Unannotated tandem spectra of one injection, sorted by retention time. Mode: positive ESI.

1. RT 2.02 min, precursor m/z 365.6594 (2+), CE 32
mass:
60.0809,70.0287,70.0653,83.0494,84.0444,84.0806,85.0285,86.0968,87.0554,88.0391,101.0600,104.1074,116.0706,130.0860,138.0544,143.0486,144.1017,168.0640,184.0704,185.0817,186.0835,193.9883,262.0149,272.1365,292.1011,307.0525,319.1145,336.1420,347.6128,348.6377,356.1203,386.2081,404.1886,501.2398,598.2236,616.2633
Height:
0.11,0.12,0.50,0.13,0.07,0.12,0.97,0.04,0.26,0.15,0.04,0.18,0.33,0.12,0.06,0.04,0.15,0.04,0.04,1.00,0.09,0.10,0.15,0.06,0.05,0.21,0.07,0.04,0.04,0.07,0.06,0.08,0.04,0.21,0.05,0.08

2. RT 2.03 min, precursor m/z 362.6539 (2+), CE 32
mass:
70.0647,84.0445,84.0809,86.0964,88.0393,102.0548,110.0714,112.0866,115.0868,129.1019,130.0855,132.1021,133.1050,156.0770,167.0816,187.1069,195.0764,197.1031,213.0886,225.0980,231.0969,241.0836,242.6166,271.1036,324.5034,324.8361,330.6435,339.6508,340.1527,347.1699,353.6504,354.1437,356.8405,362.6541,369.6806,569.2328
Height:
0.05,0.29,0.17,0.33,0.04,0.08,0.60,0.05,0.03,0.07,0.04,0.71,0.04,0.22,0.04,0.07,0.07,0.04,0.07,0.04,0.05,0.04,0.06,0.05,0.07,0.04,0.05,0.14,0.05,0.04,0.09,0.05,0.03,1.00,0.06,0.06

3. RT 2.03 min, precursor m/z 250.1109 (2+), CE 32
mass:
69.0704,84.0447,86.0964,87.1001,110.0714,118.9418,148.0754,154.8182,156.0771,157.0802,173.9616,186.0218,204.0349,217.9897,231.0968,232.0776,250.1074,253.0965,271.1051,340.1344,351.0941,368.1262,386.1290,387.1248
Height:
0.10,0.03,1.00,0.05,0.47,0.03,0.03,0.02,0.70,0.03,0.03,0.19,0.06,0.06,0.03,0.05,0.19,0.07,0.13,0.03,0.03,0.05,0.27,0.03

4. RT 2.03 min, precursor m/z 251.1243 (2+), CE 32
mass:
69.0335,69.0705,70.0654,84.0437,86.0967,87.0997,98.9842,110.0705,116.0703,143.0024,146.9973,156.0773,157.0799,161.0120,164.9816,165.0110,179.0233,183.0156,192.0661,203.0221,205.0448,223.1508,233.0733,271.1010,272.1364,273.1337,352.0959,386.1895,387.1486,388.1450
Height:
0.13,0.11,0.78,0.14,1.00,0.26,0.12,0.44,0.38,0.13,0.19,0.59,0.17,0.22,0.52,0.16,0.14,0.24,0.13,0.11,0.15,0.11,0.11,0.17,0.23,0.13,0.11,0.20,0.46,0.11

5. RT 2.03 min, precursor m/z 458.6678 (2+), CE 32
mass:
74.0599,88.0401,99.0549,102.0558,110.0718,120.0656,141.0665,158.0931,159.0766,160.0794,175.1200,187.0710,253.0961,257.1154,302.7908,304.1635,357.1209,368.1236,385.1418,441.1632,483.1494,513.2682,611.2013,713.2371,730.2620,731.2661,858.9153
Height:
0.06,0.13,0.06,0.08,0.41,0.22,0.18,0.04,1.00,0.04,0.16,0.28,0.19,0.07,0.05,0.10,0.05,0.09,0.04,0.05,0.12,0.05,0.06,0.06,0.15,0.05,0.05

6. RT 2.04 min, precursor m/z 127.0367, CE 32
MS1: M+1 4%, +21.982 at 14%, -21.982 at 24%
mass:
79.0443,82.0654,84.0809,109.0280,127.0367
Height:
0.13,0.31,0.44,0.26,1.00

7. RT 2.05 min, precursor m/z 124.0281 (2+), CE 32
mass:
56.9651,59.8915,66.4987,68.0492,69.0330,74.9746,78.0341,80.2478,82.0642,86.9753,88.9520,90.0146,95.0484,96.0428,97.0068,97.0279,97.0401,99.0207,105.9353,106.0279,111.0231,112.0396,140.0341,143.0012,161.0134,175.4573,179.0229
Height:
0.29,0.05,0.06,0.18,0.17,0.07,0.09,0.05,0.11,0.07,0.09,0.24,0.08,1.00,0.09,0.12,0.09,0.11,0.27,0.15,0.11,0.35,0.46,0.24,0.26,0.07,0.12

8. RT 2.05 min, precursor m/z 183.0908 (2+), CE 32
mass:
55.0545,58.9953,60.0808,69.0336,72.0810,83.0489,84.0447,85.0286,86.9898,105.0011,105.0335,111.0436,118.9430,120.0525,123.0424,124.0470,129.0549,136.0761,137.0794,138.0560,138.0913,144.1018,148.0479,150.9644,155.0580,155.0830,155.1179,160.0887,162.1122,164.9475,166.0580,174.5765,185.0816,201.0053,244.1543,245.1573
Height:
0.12,0.48,0.07,0.20,0.23,0.20,0.21,0.63,0.65,0.30,0.11,0.07,0.10,0.13,0.09,0.28,0.08,0.09,0.97,0.11,0.11,0.09,0.17,0.17,0.09,0.09,0.07,0.39,0.48,0.09,0.68,0.09,0.21,0.07,1.00,0.12

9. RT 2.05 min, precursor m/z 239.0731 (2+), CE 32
mass:
59.0490,72.0805,84.0445,84.0808,86.0967,87.0442,89.0605,102.0554,105.0548,122.0364,129.1024,130.0503,131.0225,131.1189,143.0014,161.0118,165.0368,178.0449,178.9857,180.0826,195.0768,216.1346,221.0878,225.0540,226.5933,234.2618,235.6026,241.0384,243.0286,247.5998,267.0968,275.5956,284.1063,329.0623,363.1871,473.8391
Height:
0.18,0.19,0.94,0.33,0.86,0.14,0.12,0.12,0.11,0.22,1.00,0.17,0.12,0.49,0.14,0.28,0.39,0.16,0.13,0.19,0.19,0.28,0.13,0.25,0.23,0.13,0.19,0.17,0.28,0.18,0.14,0.13,0.21,0.22,0.24,0.12

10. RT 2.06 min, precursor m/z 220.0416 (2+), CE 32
mass:
59.0495,72.9371,87.0440,90.9472,101.9970,105.0539,111.0016,116.9465,123.0208,124.9995,133.9499,134.0049,136.0094,142.2307,143.0017,145.0152,161.0127,168.0172,179.0230,201.9758,202.0433,204.9983,217.0385
Height:
0.38,0.16,0.70,0.21,0.40,0.20,0.37,0.31,0.17,0.34,0.17,0.91,0.64,0.16,0.38,1.00,0.41,0.42,0.65,0.32,0.16,0.20,0.15

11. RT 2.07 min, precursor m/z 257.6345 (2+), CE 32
mass:
56.0499,70.0652,72.0809,84.0445,84.0810,102.0551,104.1072,112.0871,115.0865,129.1021,130.0501,138.0916,147.1134,148.0609,155.1182,157.1080,158.1180,170.9145,175.1198,183.1129,184.1124,185.1054,188.9255,193.1131,200.9224,211.1084,239.1503,240.1391,244.9503,286.1508,287.1450,304.1634,339.2137,367.2096,368.2140,385.2206
Height:
0.10,0.34,0.44,0.81,0.09,0.34,0.40,0.28,0.13,0.21,0.21,0.10,0.05,0.06,0.06,0.16,0.06,0.09,0.06,1.00,0.16,0.07,0.08,0.08,0.05,0.07,0.13,0.07,0.05,0.48,0.07,0.31,0.08,0.46,0.08,0.06

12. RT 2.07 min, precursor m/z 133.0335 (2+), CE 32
mass:
56.9425,67.9466,72.9371,74.9530,78.2803,86.0966,86.9529,87.1001,88.9334,88.9683,89.9404,90.9473,100.9321,102.9475,104.9633,118.9428,254.6846
Height:
0.26,0.02,0.12,0.18,0.02,0.27,0.15,1.00,0.02,0.21,0.02,0.09,0.10,0.07,0.21,0.18,0.02

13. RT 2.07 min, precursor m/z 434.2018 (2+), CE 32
mass:
67.1783,78.2732,84.0449,84.0815,110.0716,129.1021,149.6843,163.5737,165.4785,198.6030,199.2969,239.1178,240.1329,257.1305,335.0492,337.1487,355.1605,360.6754,383.6782,425.1977,434.2001
Height:
0.08,0.09,0.22,0.29,0.77,0.72,0.08,0.10,0.08,0.08,0.08,0.13,0.19,0.09,0.09,0.12,0.14,0.12,0.14,0.26,1.00

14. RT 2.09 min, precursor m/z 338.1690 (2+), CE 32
mass:
55.0550,56.0499,70.0289,72.0810,84.0446,84.0810,101.0709,102.0554,129.0672,129.1024,130.0863,130.1054,139.0504,147.1131,157.0964,173.0573,181.0607,209.0574,226.1183,227.0669,240.1341,257.1612,258.1453,259.1475,263.0613,273.6502,275.1723,284.0877,320.6526,355.1618,356.1711,374.2383,383.1577,414.2355,431.2608,546.2817
Height:
0.06,0.08,0.10,0.84,0.98,0.43,0.25,0.25,0.08,0.81,0.43,0.06,0.08,0.69,0.08,0.09,0.22,0.07,0.13,0.19,0.21,0.32,1.00,0.11,0.07,0.11,0.24,0.14,0.15,0.71,0.09,0.06,0.14,0.09,0.18,0.07

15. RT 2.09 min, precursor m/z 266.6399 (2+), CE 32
mass:
56.0498,70.0653,72.0809,84.0445,102.0549,112.0873,115.0866,130.0502,138.0917,148.0610,155.1177,157.1084,175.1188,183.0750,183.1129,184.1107,185.1040,193.1146,211.1081,227.1006,234.6329,239.1501,240.1472,248.6303,256.1772,269.1256,274.1873,286.1507,287.1466,304.1615,305.1641,339.2137,367.2078,368.2097,385.2209,403.2281
Height:
0.08,0.19,0.33,0.61,0.37,0.21,0.08,0.19,0.08,0.09,0.05,0.15,0.07,0.04,1.00,0.14,0.04,0.05,0.08,0.04,0.09,0.07,0.03,0.09,0.04,0.03,0.04,0.50,0.09,0.35,0.04,0.07,0.46,0.09,0.06,0.08

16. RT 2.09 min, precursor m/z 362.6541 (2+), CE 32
mass:
70.0651,84.0444,84.0810,88.0390,102.0548,110.0713,111.0741,112.0871,115.0865,129.1022,130.0864,132.1016,147.1132,156.0767,167.0834,187.1077,195.0763,213.0881,225.0974,242.6161,271.1043,303.1729,321.1742,324.5019,324.8385,330.6438,339.6482,340.1537,353.6506,354.1452,356.8397,362.6545,369.6776,383.6772,479.7213,569.2351
Height:
0.09,0.38,0.31,0.07,0.12,0.93,0.05,0.06,0.04,0.15,0.09,0.05,0.07,0.24,0.05,0.13,0.08,0.05,0.08,0.04,0.05,0.04,0.07,0.13,0.07,0.06,0.17,0.05,0.05,0.05,0.09,1.00,0.09,0.06,0.04,0.04

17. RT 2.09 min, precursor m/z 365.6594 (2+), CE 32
mass:
70.0288,70.0653,85.0282,87.0554,88.0393,98.0240,99.0076,112.0876,116.0707,138.0546,143.0456,167.0447,168.0301,168.0640,185.0562,185.0840,195.0412,196.0620,230.0751,255.1081,272.1377,319.1194,327.6268,336.1422,348.6339,386.2097,387.1610,501.2388,502.2411,539.1945,557.2000,581.2072,598.2265,599.2197,616.2554,617.2617
Height:
0.28,1.00,0.19,0.66,0.34,0.08,0.05,0.08,0.80,0.18,0.09,0.07,0.10,0.08,0.14,0.13,0.06,0.12,0.08,0.09,0.13,0.08,0.09,0.07,0.10,0.20,0.08,0.50,0.08,0.07,0.05,0.07,0.06,0.06,0.14,0.06

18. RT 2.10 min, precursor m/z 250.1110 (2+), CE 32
mass:
69.0700,78.4694,84.0446,86.0965,99.7685,110.0718,112.2296,128.0333,148.0765,156.0772,186.0223,204.0358,232.0775,250.1095,253.0981,271.1021,386.1322,387.1277
Height:
0.12,0.06,0.07,1.00,0.05,0.32,0.06,0.07,0.07,0.60,0.46,0.17,0.14,0.27,0.07,0.10,0.25,0.08

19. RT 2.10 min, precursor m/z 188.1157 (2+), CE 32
mass:
54.8344,56.9652,69.0700,72.9372,74.9760,81.9445,84.0445,84.0812,84.9599,86.0971,86.9754,88.0396,90.9482,110.0243,113.1067,118.9559,124.0405,130.0865,132.9569,141.1022,142.1239,143.0020,144.1033,147.1133,155.9830,160.9861,161.0125,166.0882,170.9156,170.9904,173.9947,174.9867,179.0228,179.0555,197.0344
Height:
0.07,0.20,0.10,0.10,0.13,0.11,0.12,0.29,0.17,0.15,0.17,0.21,0.11,0.09,0.10,0.10,0.13,0.47,0.13,0.21,0.19,0.19,0.12,0.30,0.10,0.10,0.43,0.15,0.14,0.22,0.44,0.10,1.00,0.12,0.20

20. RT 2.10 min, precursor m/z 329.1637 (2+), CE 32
mass:
72.0809,84.0445,84.0810,98.9848,101.0709,102.0550,110.4222,127.0876,129.0669,129.1021,130.0502,130.0722,130.0870,147.0537,147.0766,147.1093,155.0524,155.0816,183.0768,200.1029,201.0888,217.5804,218.1139,240.1340,257.1617,258.1487,311.0536,311.1381,312.1232,315.0526,337.1522,355.1606
Height:
0.07,0.22,0.03,0.02,0.16,0.16,0.01,0.02,0.03,0.06,0.57,0.01,0.03,0.01,1.00,0.03,0.01,0.29,0.18,0.04,0.01,0.01,0.05,0.02,0.01,0.05,0.02,0.05,0.02,0.03,0.02,0.03

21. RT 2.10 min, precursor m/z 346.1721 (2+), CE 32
mass:
60.0450,70.0655,72.0807,88.0391,105.0664,106.3024,127.0877,142.0874,169.0983,170.0793,175.1222,187.1078,187.1443,188.1120,215.1038,216.0998,237.4197,251.1188,390.2129,459.3586,477.2410,478.2388
Height:
0.05,0.03,0.22,0.08,0.07,0.03,0.10,0.13,0.06,0.03,0.04,1.00,0.07,0.06,0.13,0.05,0.04,0.05,0.18,0.04,0.62,0.08

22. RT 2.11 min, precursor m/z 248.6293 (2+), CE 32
mass:
70.0654,72.0809,84.0445,84.9599,85.0285,100.0226,102.0560,112.0872,115.0887,124.9899,130.0508,138.0930,143.0025,146.0269,157.1081,158.9968,161.0135,162.0228,168.9833,174.9005,183.1134,184.1150,203.0488,205.0039,208.8833,223.0143,227.1054,230.1380,230.9838,234.9510,266.9091,269.1260,286.1499,287.1546,367.2096,385.2240
Height:
0.24,0.47,0.61,0.21,0.12,0.07,0.07,0.23,0.07,0.24,0.15,0.06,0.26,0.07,0.26,0.08,0.12,0.07,0.07,0.16,1.00,0.07,0.66,0.16,0.07,0.07,0.15,0.09,0.11,0.25,0.07,0.08,0.77,0.09,0.14,0.12

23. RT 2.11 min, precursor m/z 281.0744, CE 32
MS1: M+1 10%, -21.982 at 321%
mass:
73.0468,91.0569,152.0318,174.9689,186.9689,208.8833,216.9861,225.0419,234.9908,248.9901,252.9984,253.8852,265.0190,266.9997,281.0725
Height:
0.10,0.04,0.05,0.01,0.04,0.02,0.02,0.03,0.02,0.03,0.03,0.02,0.18,0.22,1.00

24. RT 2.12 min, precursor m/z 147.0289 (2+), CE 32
mass:
56.9422,66.1452,68.9971,72.9374,74.9528,74.9840,84.0443,84.0806,84.9598,87.0077,88.9317,89.9407,90.9477,91.0536,100.9315,102.0553,103.9391,106.9433,115.0511,118.9424,119.0489,129.0184,129.5197,130.0500,130.0856,131.0110,132.9785,136.9535,138.5240,139.5144,156.5366
Height:
0.30,0.06,0.09,0.18,0.44,0.05,0.35,0.68,0.08,0.10,0.27,0.05,0.76,0.08,0.16,0.08,0.10,0.13,0.10,0.88,0.43,0.38,0.10,0.29,0.36,0.06,0.10,0.39,1.00,0.09,0.15

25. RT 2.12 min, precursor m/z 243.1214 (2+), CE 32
mass:
51.8685,84.0445,86.0965,87.0999,100.1129,104.1071,110.0714,114.0919,122.0708,131.2413,152.0811,156.0763,166.0584,167.0931,179.0921,182.9082,183.9149,184.9124,195.0862,196.9938,197.1019,207.0876,208.0706,210.9881,214.9352,224.9199,225.0984,226.0993,229.0033,243.1235,267.1088,285.1194,354.1407,372.0520,372.1512,373.1519
Height:
0.02,0.04,1.00,0.06,0.03,0.69,0.30,0.03,0.04,0.02,0.07,0.03,0.04,0.07,0.11,0.02,0.03,0.06,0.03,0.04,0.13,0.09,0.14,0.02,0.04,0.03,0.60,0.05,0.09,0.06,0.03,0.13,0.03,0.03,0.42,0.06

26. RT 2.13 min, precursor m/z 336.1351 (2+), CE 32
mass:
55.0545,59.9929,60.0369,68.7652,70.0293,70.0655,72.0809,73.0840,110.0716,116.0699,156.0770,159.0767,216.7690,218.8696,253.0921,260.5284,271.1031,386.1288,457.1641,554.1793,572.2006,573.2079
Height:
0.06,0.04,0.03,0.03,0.04,0.06,1.00,0.05,0.26,0.04,0.41,0.05,0.05,0.03,0.04,0.03,0.12,0.10,0.08,0.06,0.17,0.06

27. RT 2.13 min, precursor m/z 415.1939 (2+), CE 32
mass:
60.0447,66.8119,70.0655,74.0601,84.0446,84.0810,87.0556,90.3030,110.0714,129.1031,133.0620,181.0634,209.0927,263.7263,286.1523,415.1934,468.1389
Height:
0.09,0.04,0.06,0.09,0.21,0.11,0.04,0.04,0.43,0.05,0.07,0.05,0.05,0.04,0.31,1.00,0.04

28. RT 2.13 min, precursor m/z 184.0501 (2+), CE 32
mass:
58.2988,84.0446,136.0598,138.0567,138.5239,139.0758,146.5106,147.5292,148.0299,156.5343,162.1118,166.0950,166.9593,201.9224,203.0331,219.9332
Height:
0.08,0.42,0.12,0.11,0.43,0.18,0.22,1.00,0.21,0.30,0.09,0.11,0.08,0.50,0.16,0.11

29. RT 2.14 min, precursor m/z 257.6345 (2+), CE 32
mass:
57.0702,70.0654,72.0811,84.0445,86.0964,99.0446,101.0226,102.0551,104.1071,112.0872,112.1132,115.0861,125.0009,125.0711,129.1028,130.0504,140.0686,157.1078,158.1163,162.9002,182.9074,183.0789,183.1131,184.0732,184.1093,194.0685,200.9175,212.1298,228.9154,230.1387,235.0565,239.1545,250.0259,286.1502,304.1603,367.2092
Height:
0.16,0.39,0.39,0.70,0.25,0.10,0.11,0.25,0.96,0.22,0.10,0.10,0.12,0.20,0.16,0.23,0.11,0.18,0.45,0.17,0.14,0.13,1.00,0.11,0.16,0.21,0.18,0.25,0.16,0.12,0.22,0.13,0.13,0.45,0.28,0.35

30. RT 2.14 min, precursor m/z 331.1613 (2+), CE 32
mass:
55.0548,70.0289,72.0809,74.0238,84.0446,84.0808,88.0387,100.0392,101.0711,117.1023,127.0505,129.1024,130.1057,134.0449,145.0609,157.0978,173.0560,222.1238,226.1189,228.1339,239.1506,240.1345,244.1307,245.1387,254.1133,262.1397,272.1257,331.1646,355.1649,372.1882,373.1719,374.1768,390.1995,489.2666,546.2903,547.2899
Height:
0.04,0.44,0.70,0.07,0.07,0.25,0.05,0.04,0.14,0.04,0.10,1.00,0.06,0.13,0.24,0.10,0.18,0.05,0.43,0.05,0.23,0.31,0.07,0.07,0.04,0.24,0.05,0.07,0.04,0.20,0.36,0.05,0.16,0.06,0.12,0.04

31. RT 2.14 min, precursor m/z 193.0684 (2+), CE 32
mass:
56.0498,61.0112,84.9597,88.0216,97.0286,100.9909,113.0232,115.0216,128.9861,129.0178,134.0271,136.0619,137.0644,139.0023,146.9967,161.0275,164.9841,170.0655,170.5668,174.9924,236.0784,284.0814,285.0816
Height:
0.24,0.03,0.02,0.15,0.02,0.01,0.02,0.02,0.02,0.03,0.01,1.00,0.05,0.02,0.02,0.01,0.02,0.51,0.08,0.02,0.04,0.12,0.01

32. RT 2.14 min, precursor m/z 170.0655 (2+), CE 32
mass:
56.0498,61.0109,88.0215,97.0286,113.0230,115.0212,124.1117,136.0619,137.0643,138.5242,147.5285,156.5349,236.0790
Height:
0.16,0.05,0.14,0.02,0.01,0.02,0.01,1.00,0.05,0.03,0.06,0.01,0.03

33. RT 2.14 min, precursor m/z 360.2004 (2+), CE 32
mass:
56.0495,60.0446,70.0290,84.0443,84.0809,86.0964,87.0549,88.0392,104.0521,106.0495,110.0716,129.1024,133.0604,209.0936,209.1389,226.1175,237.1322,244.1303,285.1678,293.6815,294.1874,299.1658,334.1534,337.3911,351.6883,352.1718,355.1605,355.4159,360.2021,373.1721,392.7071,393.2069,423.1960,436.8572,486.2585,501.2683
Height:
0.04,0.09,0.05,0.05,1.00,0.29,0.07,0.18,0.05,0.22,0.49,0.58,0.05,0.04,0.06,0.09,0.04,0.05,0.07,0.07,0.04,0.05,0.07,0.04,0.19,0.12,0.04,0.05,0.48,0.05,0.14,0.04,0.05,0.05,0.05,0.04

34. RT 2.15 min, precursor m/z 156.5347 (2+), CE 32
mass:
68.9971,69.0701,78.9496,82.0649,84.0805,84.9590,86.0595,91.9402,92.9486,110.0720,110.0960,110.9567,111.0079,111.0754,114.0543,114.9711,116.9667,120.9425,128.0697,128.9865,129.0175,129.1024,129.5188,130.9817,138.0561,138.5240,138.9537,139.0029,139.0252,139.5139,140.0178,143.0022,147.5295,148.0307,155.0026,156.5348
Height:
0.05,0.01,0.02,0.02,0.01,0.01,0.02,0.03,0.02,0.22,0.05,0.03,0.26,0.01,0.02,0.02,0.01,0.02,0.03,0.05,0.01,0.02,0.07,0.02,0.01,0.58,0.02,0.32,0.04,0.02,0.02,0.04,1.00,0.10,0.02,0.16

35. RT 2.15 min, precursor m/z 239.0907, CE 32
mass:
83.0603,84.0807,125.0544,129.1019,131.1179,150.0480,166.0693,176.0637,177.0639,178.0697,179.0752,186.0485,192.0853,193.0912,194.0677,195.0700,203.0749,204.0592,221.0856,222.0695,225.0472
Height:
0.02,0.02,0.02,0.02,0.04,0.02,0.03,0.03,0.04,0.25,0.41,0.04,0.05,0.33,0.19,0.43,0.13,0.02,1.00,0.04,0.02

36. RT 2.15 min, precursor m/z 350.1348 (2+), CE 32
mass:
72.0806,84.0809,129.1026,169.0625,170.5686,191.5748,217.0958,225.6106,226.1021,226.5975,227.0950,234.6164,235.1082,235.6030,239.1077,247.1073,247.5996,256.1112,261.1050,262.1157,274.6110,275.1058,275.6001,283.1301,283.6161,284.1098,284.6099,292.6209,293.1230,313.6220,332.1232,332.6172,341.1310,341.6230,342.1212,350.1350
Height:
0.04,0.18,0.07,0.03,0.08,0.05,0.04,0.04,0.36,0.19,0.05,0.08,0.13,0.06,0.06,0.16,0.13,0.03,0.05,0.03,0.10,0.10,0.05,0.03,0.51,0.41,0.09,0.62,0.16,0.04,0.04,0.03,0.09,0.18,0.04,1.00

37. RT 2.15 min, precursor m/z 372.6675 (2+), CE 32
mass:
70.0653,83.0602,84.0445,84.0811,87.0549,88.0396,102.0548,110.0713,116.0700,120.0805,128.0811,129.1024,171.0748,179.0912,208.0697,216.0962,222.1243,225.0976,239.1507,240.1359,258.1471,272.1310,285.1205,354.0544,355.1612,355.6428,501.2295,630.2727
Height:
0.23,0.12,0.08,0.21,0.10,0.06,0.05,0.13,0.13,0.20,0.05,1.00,0.05,0.04,0.06,0.04,0.10,0.29,0.20,0.39,0.17,0.05,0.07,0.05,0.10,0.08,0.08,0.04

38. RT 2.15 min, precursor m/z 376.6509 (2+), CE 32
mass:
60.2706,158.4040,181.0414,328.1246,332.1009,376.6493,501.2296
Height:
0.12,0.13,0.14,0.16,0.17,1.00,0.15

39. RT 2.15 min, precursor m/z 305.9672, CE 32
mass:
77.8956,84.0804,86.0967,108.0104,287.9575,305.9658
Height:
0.33,0.41,0.82,0.30,1.00,0.60

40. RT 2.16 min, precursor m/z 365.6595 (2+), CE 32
mass:
70.0288,70.0652,87.0554,88.0395,97.0398,98.0236,112.0868,116.0706,138.0551,143.0444,168.0279,168.0638,184.0711,185.0550,196.0599,230.0756,255.1077,272.1351,300.1051,308.6335,319.1174,327.6286,348.6360,386.2085,387.1591,467.1620,484.1917,501.2415,502.2361,539.1817,557.1895,581.1929,598.2263,599.2129,616.2598,617.2516
Height:
0.24,1.00,0.57,0.33,0.05,0.06,0.06,0.80,0.08,0.06,0.07,0.05,0.08,0.19,0.08,0.05,0.08,0.11,0.05,0.06,0.07,0.12,0.09,0.13,0.09,0.05,0.05,0.43,0.07,0.05,0.07,0.06,0.08,0.05,0.15,0.04

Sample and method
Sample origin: Homo sapiens
MS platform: Thermo Q Exactive HF-X Orbitrap
This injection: birth outcome: Live birth; material: seminal plasma; clinical group: normal semen quality; chromatography: Reversed phase; Acquity UPLC HSS T3 C18 (100 x 2.1mm, 1.8um); seminal quality: NSQ
Project: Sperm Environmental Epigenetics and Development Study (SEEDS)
